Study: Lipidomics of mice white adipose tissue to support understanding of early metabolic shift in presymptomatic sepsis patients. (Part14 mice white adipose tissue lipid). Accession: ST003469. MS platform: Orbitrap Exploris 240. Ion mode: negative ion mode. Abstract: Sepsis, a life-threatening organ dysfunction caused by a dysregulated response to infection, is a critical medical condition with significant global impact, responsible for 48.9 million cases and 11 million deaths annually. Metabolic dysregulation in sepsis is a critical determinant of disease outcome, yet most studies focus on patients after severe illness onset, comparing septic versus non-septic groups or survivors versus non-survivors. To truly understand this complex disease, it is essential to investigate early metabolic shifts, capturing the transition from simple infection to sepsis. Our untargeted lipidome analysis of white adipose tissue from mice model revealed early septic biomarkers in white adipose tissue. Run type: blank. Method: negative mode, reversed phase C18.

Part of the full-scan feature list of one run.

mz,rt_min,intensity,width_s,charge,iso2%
620.787,12.45,2.4e4,7,-,-
204.980,12.45,2.4e4,11,-,-
699.803,12.45,2.4e4,5,-,-
208.936,12.47,2.8e4,26,-,-
514.833,12.48,2.7e4,8,-,-
234.912,12.48,2.7e4,15,-,-
225.025,12.48,2.3e4,39,-,-
390.873,12.49,2.5e4,62,-,-
371.840,12.49,2.4e4,24,-,-
1046.125,12.52,3.2e4,5,-,-
728.811,12.52,3.1e4,5,-,-
515.115,12.52,2.6e4,9,-,-
251.787,12.53,2.9e4,8,-,-
466.160,12.54,2.7e4,11,-,-
748.744,12.56,2.5e4,11,-,-
379.156,12.56,2.4e4,7,-,-
212.929,12.57,3.0e4,19,-,-
566.774,12.58,3.0e4,20,-,-
577.084,12.58,2.6e4,10,-,-
582.880,12.58,2.3e4,8,-,-
295.044,12.59,3.5e4,35,-,-
755.761,12.60,3.3e4,28,-,-
293.884,12.60,2.6e4,35,-,-
595.121,12.60,2.3e4,19,-,-
644.787,12.61,3.0e4,22,-,-
243.947,12.61,2.7e4,23,-,-
506.132,12.61,2.5e4,16,-,-
436.877,12.61,2.5e4,12,-,-
342.051,12.62,3.3e4,22,-,-
233.931,12.62,2.9e4,5,-,-
278.828,12.63,3.3e4,18,-,-
525.866,12.63,3.3e4,16,-,-
616.839,12.64,2.3e4,3,-,-
418.894,12.65,4.6e4,75,-,-
951.233,12.65,2.3e4,9,-,-
462.879,12.67,2.5e4,19,-,-
576.803,12.68,4.4e4,24,-,-
878.216,12.68,3.1e4,14,-,-
661.997,12.68,2.6e4,9,-,-
445.109,12.68,2.4e4,6,-,-
458.861,12.69,2.9e4,20,-,-
206.979,12.69,2.8e4,16,-,-
745.138,12.69,2.5e4,7,-,-
446.846,12.70,3.6e4,48,-,-
400.783,12.70,3.4e4,25,-,-
768.791,12.70,3.1e4,11,-,-
544.184,12.70,3.0e4,9,-,-
227.494,12.70,2.6e4,35,-,-
331.979,12.70,2.4e4,26,-,-
660.000,12.70,2.4e4,9,-,-
565.281,12.70,2.3e4,12,-,-
589.833,12.71,3.0e4,14,-,-
248.849,12.71,2.7e4,5,-,-
479.800,12.73,2.4e4,9,-,-
687.774,12.74,4.3e4,46,-,-
366.905,12.75,2.8e4,11,-,-
693.790,12.75,2.5e4,25,-,-
723.811,12.75,2.4e4,6,-,-
953.234,12.76,2.8e4,12,-,-
355.855,12.76,2.7e4,23,-,-
712.839,12.76,2.3e4,5,-,-
609.826,12.81,2.8e4,20,-,-
393.171,12.81,2.6e4,8,-,-
530.805,12.81,2.3e4,3,-,-
628.807,12.82,3.0e4,32,-,-
213.870,12.83,3.5e4,11,-,-
573.789,12.83,3.2e4,46,-,-
381.859,12.83,2.8e4,32,-,-
780.759,12.83,2.5e4,6,-,-
385.892,12.83,2.4e4,10,-,-
466.161,12.84,2.9e4,8,-,-
582.880,12.84,2.9e4,7,-,-
458.129,12.85,2.7e4,5,-,-
774.808,12.86,3.4e4,15,-,-
563.833,12.86,3.1e4,18,-,-
319.889,12.86,2.5e4,9,-,-
206.979,12.87,2.8e4,15,-,-
603.809,12.89,3.0e4,11,-,-
696.793,12.89,2.4e4,10,-,-
507.121,12.90,3.2e4,60,-,-
702.748,12.90,3.0e4,18,-,-
514.833,12.90,2.9e4,6,-,-
768.792,12.91,3.3e4,7,-,-
504.804,12.91,3.0e4,11,-,-
690.778,12.91,2.4e4,13,-,-
204.957,12.92,2.6e4,15,-,-
879.215,12.92,2.5e4,16,-,-
238.858,12.92,2.3e4,24,-,-
634.761,12.93,3.1e4,20,-,-
748.745,12.93,2.6e4,13,-,-
306.859,12.93,2.4e4,6,-,-
258.916,12.94,2.8e4,15,-,-
281.854,12.95,2.4e4,5,-,-
592.837,12.96,4.5e4,11,-,-
660.825,12.96,3.0e4,31,-,-
241.883,12.96,2.5e4,20,-,-
315.075,12.98,3.2e4,14,-,-
361.889,13.00,3.2e4,10,-,-
278.828,13.00,2.7e4,18,-,-
587.978,13.00,2.5e4,15,-,-
